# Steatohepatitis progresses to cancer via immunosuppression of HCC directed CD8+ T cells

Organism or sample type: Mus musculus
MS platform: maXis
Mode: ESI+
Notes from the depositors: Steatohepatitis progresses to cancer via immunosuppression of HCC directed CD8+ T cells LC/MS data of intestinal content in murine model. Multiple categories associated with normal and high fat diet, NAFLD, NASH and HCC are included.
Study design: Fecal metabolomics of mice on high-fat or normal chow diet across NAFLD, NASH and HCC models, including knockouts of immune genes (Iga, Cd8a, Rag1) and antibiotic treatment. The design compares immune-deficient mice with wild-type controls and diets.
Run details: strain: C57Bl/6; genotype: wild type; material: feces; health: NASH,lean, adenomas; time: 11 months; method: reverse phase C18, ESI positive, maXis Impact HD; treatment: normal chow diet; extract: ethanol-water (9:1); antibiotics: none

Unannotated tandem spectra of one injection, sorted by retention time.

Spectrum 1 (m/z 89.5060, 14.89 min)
77.9986 17
82.9961 2
86.0047 5
87.0036 100
88.0040 1

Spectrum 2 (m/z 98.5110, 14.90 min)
75.0033 2
77.0005 1
77.9989 27
82.9950 5
86.0074 3
86.9414 1
87.0033 100
87.0491 2
87.0601 2
87.1067 2
88.0043 1
89.0032 1
90.9470 9
91.0042 2
95.0091 1
96.0080 70
97.0067 4

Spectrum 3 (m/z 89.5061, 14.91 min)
77.0009 1
77.9984 17
82.9962 3
86.0055 7
87.0034 100
87.0527 1

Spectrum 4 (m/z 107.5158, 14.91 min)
77.0016 85
77.9991 27
80.9906 7
82.9824 9
83.9928 7
84.0148 48
84.0719 11
86.0055 100
87.0033 26
89.0106 12
93.0226 27
95.0124 23
97.9507 17
102.0224 11
104.8884 7

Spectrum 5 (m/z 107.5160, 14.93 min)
77.0011 19
77.9976 13
82.9793 10
84.0845 13
86.0061 100
87.0096 18
88.9510 7
93.0189 17
95.0122 52
97.9492 13
98.9490 7

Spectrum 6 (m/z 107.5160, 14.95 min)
75.0093 26
82.9936 10
84.0151 45
86.0058 100
87.0031 14
88.9483 7
93.0193 31
95.0101 55
96.0084 26
97.9523 15
97.9905 8
98.9468 8

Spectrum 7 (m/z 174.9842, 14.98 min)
89.9391 8
90.9462 36
97.9707 10
100.9417 8
111.9824 13
113.9622 14
130.9983 8
131.9716 13
132.9566 58
142.9514 14
142.9760 7
149.0089 8
149.9587 31
150.9658 46
155.9721 100
167.9708 21
172.9736 16
174.9804 12

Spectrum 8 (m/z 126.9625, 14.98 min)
84.0800 6
84.9363 6
84.9592 100
86.9766 8
87.9475 8
90.9467 24
102.9491 16
104.0204 8
109.9935 8
113.9636 15
114.9712 22
115.9426 17
115.9619 7
116.9725 36
118.9389 6
118.9642 23
119.9551 9
125.0711 13

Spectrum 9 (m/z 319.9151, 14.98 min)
127.8621 32
155.9760 17
162.8739 21
171.8654 23
180.8882 55
190.8774 21
195.8746 19
208.8810 25
214.8886 36
222.8971 33
232.8438 18
249.8827 44
254.8438 18
256.8396 19
267.8925 100
277.8820 30
278.8935 26
295.8884 68

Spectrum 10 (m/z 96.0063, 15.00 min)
77.0024 3
77.9988 22
82.9940 2
85.0092 4
86.0055 18
86.9633 1
87.0038 100
87.0646 2
90.9481 5
96.0084 32

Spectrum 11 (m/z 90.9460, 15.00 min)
76.9326 1
77.9984 15
81.9373 2
87.0038 100
90.9483 5

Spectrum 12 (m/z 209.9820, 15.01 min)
84.9596 100
90.9468 31
102.9668 18
113.9623 46
125.9849 62
130.9592 21
131.9749 27
137.9676 16
143.9931 39
155.9728 31
162.0018 28
166.9904 22
168.9430 27
171.9648 21
173.9863 36
177.8575 18
184.9880 37
188.9317 17

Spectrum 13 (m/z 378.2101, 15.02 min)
108.9760 12
113.9795 11
168.9929 11
190.8776 13
226.8807 14
229.8964 11
291.2656 12
292.9173 10
296.8822 11
321.8663 11
335.1635 54
336.7958 11
337.1711 51
346.0338 14
352.8131 12
355.1947 100
356.1907 16
357.2026 10
